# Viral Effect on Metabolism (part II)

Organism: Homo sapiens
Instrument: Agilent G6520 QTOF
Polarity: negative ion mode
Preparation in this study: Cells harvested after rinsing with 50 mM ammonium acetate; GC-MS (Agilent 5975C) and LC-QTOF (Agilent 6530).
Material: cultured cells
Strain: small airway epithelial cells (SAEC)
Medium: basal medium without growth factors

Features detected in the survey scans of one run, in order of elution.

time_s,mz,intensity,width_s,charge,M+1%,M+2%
627,662.361,1.7e3,62,-,-,-
628,689.396,4.7e3,29,-,-,-
628,309.101,3.0e3,39,-,-,-
628,269.242,2.4e3,23,-,-,-
628,576.966,1.9e3,19,-,-,-
629,527.149,2.9e3,34,-,-,-
629,462.996,2.7e3,27,-,-,-
629,194.942,2.7e3,11,-,-,-
629,421.007,2.6e3,21,-,-,-
629,573.112,2.0e3,25,-,-,-
629,516.062,1.9e3,10,-,-,-
630,167.080,5.2e3,42,-,-,-
630,357.031,5.0e3,36,-,-,-
630,381.002,4.1e3,17,-,-,-
630,510.993,2.8e3,18,-,-,-
630,275.100,2.3e3,16,-,-,-
630,732.415,2.1e3,39,-,-,-
630,339.194,1.8e3,10,-,-,-
631,261.123,2.3e3,9,-,-,-
631,367.042,2.1e3,18,-,-,-
632,263.066,4.3e3,18,-,-,-
632,251.066,4.0e3,36,-,-,-
632,313.186,2.6e3,21,-,-,-
632,410.987,2.2e3,45,-,-,-
632,185.152,2.1e3,40,-,-,-
632,228.105,2.1e3,46,-,-,-
632,544.965,2.0e3,76,-,-,-
633,261.066,5.4e3,14,-,-,-
633,345.000,3.5e3,10,-,-,-
633,130.045,2.1e3,39,-,-,-
633,343.122,1.9e3,22,-,-,-
633,565.315,1.8e3,25,-,-,-
633,196.995,1.8e3,15,-,-,-
634,210.040,4.9e3,39,-,-,-
634,305.028,4.0e3,42,-,-,-
634,232.020,2.9e3,31,-,-,-
634,164.979,2.7e3,66,-,-,-
634,296.122,2.1e3,17,-,-,-
634,295.974,1.9e3,20,-,-,-
634,342.101,1.8e3,15,-,-,-
635,204.969,5.5e3,63,-,-,-
635,333.064,2.6e3,23,-,-,-
635,315.043,2.5e3,27,-,-,-
635,129.090,2.0e3,52,-,-,-
635,246.900,1.9e3,42,-,-,-
636,328.985,5.1e3,49,-,-,-
636,235.053,4.2e3,11,-,-,-
636,190.010,3.1e3,23,-,-,-
636,432.093,2.8e3,13,-,-,-
636,590.262,2.1e3,12,-,-,-
636,329.065,2.0e3,45,-,-,-
636,279.057,1.9e3,18,-,-,-
637,255.982,4.2e3,18,-,-,-
637,291.056,3.4e3,28,-,-,-
637,344.993,3.3e3,7,-,-,-
637,334.897,3.1e3,39,-,-,-
637,400.868,3.0e3,27,-,-,-
637,487.273,2.2e3,16,-,-,-
637,397.022,2.1e3,24,-,-,-
637,472.255,1.7e3,11,-,-,-
638,537.318,1.8e3,15,-,-,-
638,361.948,1.7e3,19,-,-,-
639,563.323,4.4e3,26,1,52,-
639,286.973,3.7e3,52,-,-,-
639,354.124,2.8e3,26,-,-,-
639,755.455,2.3e3,157,-,-,-
639,294.977,1.8e3,46,-,-,-
639,538.309,1.8e3,23,-,-,-
639,307.031,1.7e3,16,-,-,-
639,451.223,1.7e3,10,-,-,-
640,99.007,3.0e3,94,-,-,-
640,367.116,2.9e3,22,-,-,-
640,269.045,2.7e3,66,-,-,-
640,606.360,2.5e3,27,-,-,-
640,269.246,2.3e3,11,-,-,-
640,323.199,1.9e3,9,-,-,-
640,337.044,1.9e3,9,-,-,-
641,444.973,2.4e3,112,-,-,-
641,608.371,2.3e3,17,-,-,-
641,480.970,1.9e3,39,-,-,-
641,415.167,1.8e3,13,-,-,-
641,296.120,1.8e3,7,-,-,-
641,754.436,1.8e3,27,-,-,-
642,339.041,3.0e3,58,-,-,-
642,287.224,2.0e3,22,-,-,-
642,297.198,2.0e3,27,-,-,-
642,644.961,1.8e3,76,-,-,-
643,330.982,3.8e3,204,-,-,-
643,580.348,3.4e3,28,-,-,-
643,310.928,2.3e3,28,-,-,-
643,368.982,2.0e3,45,-,-,-
644,270.942,4.2e3,54,-,-,-
644,582.362,2.9e3,26,-,-,-
644,98.953,2.6e3,103,-,-,-
644,258.987,2.5e3,59,-,-,-
644,497.275,1.9e3,11,-,-,-
644,430.980,1.9e3,31,-,-,-
645,313.184,2.5e3,16,-,-,-
645,594.962,1.9e3,130,-,-,-
645,430.974,1.8e3,14,-,-,-
646,156.955,3.6e3,73,-,-,-
646,291.097,2.4e3,25,-,-,-
647,223.021,5.0e3,60,-,-,-
647,537.314,2.1e3,10,-,-,-
648,196.997,2.3e3,8,-,-,-
648,503.280,1.8e3,10,-,-,-
649,416.845,2.4e3,54,-,-,-
649,418.253,1.8e3,17,-,-,-
649,388.129,1.8e3,6,-,-,-
649,243.078,1.8e3,84,-,-,-
650,222.931,2.0e3,48,-,-,-
650,174.988,1.9e3,13,-,-,-
650,359.203,1.8e3,8,-,-,-
651,357.169,2.8e3,45,-,-,-
651,276.943,2.2e3,102,-,-,-
651,244.985,2.0e3,153,-,-,-
651,315.244,1.8e3,14,-,-,-
652,142.021,5.4e3,111,-,-,-
652,287.223,3.0e3,6,-,-,-
652,261.130,1.9e3,9,-,-,-
652,495.282,1.7e3,22,-,-,-
653,416.842,2.6e3,24,-,-,-
653,352.942,2.6e3,76,-,-,-
653,471.267,1.8e3,21,-,-,-
654,198.966,5.6e3,77,-,-,-
654,344.990,3.6e3,16,-,-,-
654,323.205,2.4e3,12,-,-,-
654,334.142,2.3e3,35,-,-,-
654,391.242,1.8e3,19,-,-,-
655,311.172,3.0e3,52,-,-,-
655,287.102,1.9e3,64,-,-,-
655,135.031,1.7e3,49,-,-,-
656,352.861,2.8e3,53,-,-,-
656,180.954,2.4e3,74,-,-,-
656,271.028,2.0e3,25,-,-,-
657,244.907,4.1e3,65,-,-,-
657,360.991,2.4e3,53,-,-,-
657,248.052,1.8e3,18,-,-,-
658,350.869,3.3e3,60,-,-,-
658,430.975,2.0e3,66,-,-,-
658,217.093,1.9e3,20,-,-,-
658,339.200,1.9e3,9,-,-,-
658,260.881,1.8e3,13,-,-,-
658,540.308,1.7e3,22,-,-,-
659,291.094,3.0e3,11,-,-,-
659,513.288,2.7e3,11,-,-,-
659,220.067,2.4e3,40,-,-,-
659,129.091,2.0e3,39,-,-,-
659,326.906,1.9e3,33,-,-,-
659,543.299,1.9e3,19,-,-,-
659,557.306,1.7e3,9,-,-,-
660,310.879,5.4e3,64,-,-,-
660,291.098,2.9e3,6,-,-,-
661,255.026,3.4e3,39,-,-,-
661,474.260,2.0e3,35,-,-,-
661,365.105,2.0e3,12,-,-,-
661,635.358,1.9e3,38,-,-,-
661,381.197,1.7e3,7,-,-,-
662,305.032,3.3e3,13,-,-,-
663,146.047,3.5e3,32,-,-,-
663,337.227,2.6e3,49,-,-,-
663,418.251,2.2e3,11,-,-,-
663,269.243,2.2e3,16,-,-,-
663,494.968,2.1e3,79,-,-,-
663,217.089,2.1e3,8,-,-,-
664,286.917,2.6e3,10,-,-,-
664,238.904,2.1e3,74,-,-,-
664,432.821,1.9e3,14,-,-,-
665,295.182,2.4e3,33,-,-,-
665,391.240,2.3e3,15,-,-,-
665,381.190,2.1e3,10,-,-,-
665,235.108,1.8e3,32,-,-,-
666,357.222,3.9e3,17,-,-,-
666,205.056,3.7e3,176,-,-,-
666,302.946,2.0e3,76,-,-,-
666,351.220,1.8e3,45,-,-,-
667,177.987,1.8e3,32,-,-,-
668,255.026,2.9e3,23,-,-,-
668,174.988,2.0e3,8,-,-,-
668,309.087,1.8e3,26,-,-,-
668,537.333,1.8e3,19,-,-,-
669,291.099,3.0e3,10,-,-,-
669,446.253,1.9e3,9,-,-,-
669,354.856,1.9e3,145,-,-,-
669,195.043,1.7e3,24,-,-,-
670,223.023,3.4e3,62,-,-,-
670,286.916,2.5e3,59,-,-,-
670,393.190,1.9e3,11,-,-,-
671,262.955,4.4e3,82,-,-,-
671,220.943,3.2e3,70,-,-,-
671,271.227,1.9e3,63,-,-,-
672,305.037,3.2e3,12,-,-,-
672,194.986,2.8e3,84,-,-,-
673,176.931,1.9e3,134,-,-,-
673,376.966,1.9e3,19,-,-,-
674,275.105,3.2e3,84,-,-,-
674,263.105,2.2e3,43,-,-,-
674,543.293,2.0e3,27,-,-,-
674,420.249,1.8e3,10,-,-,-
675,326.852,3.2e3,65,-,-,-
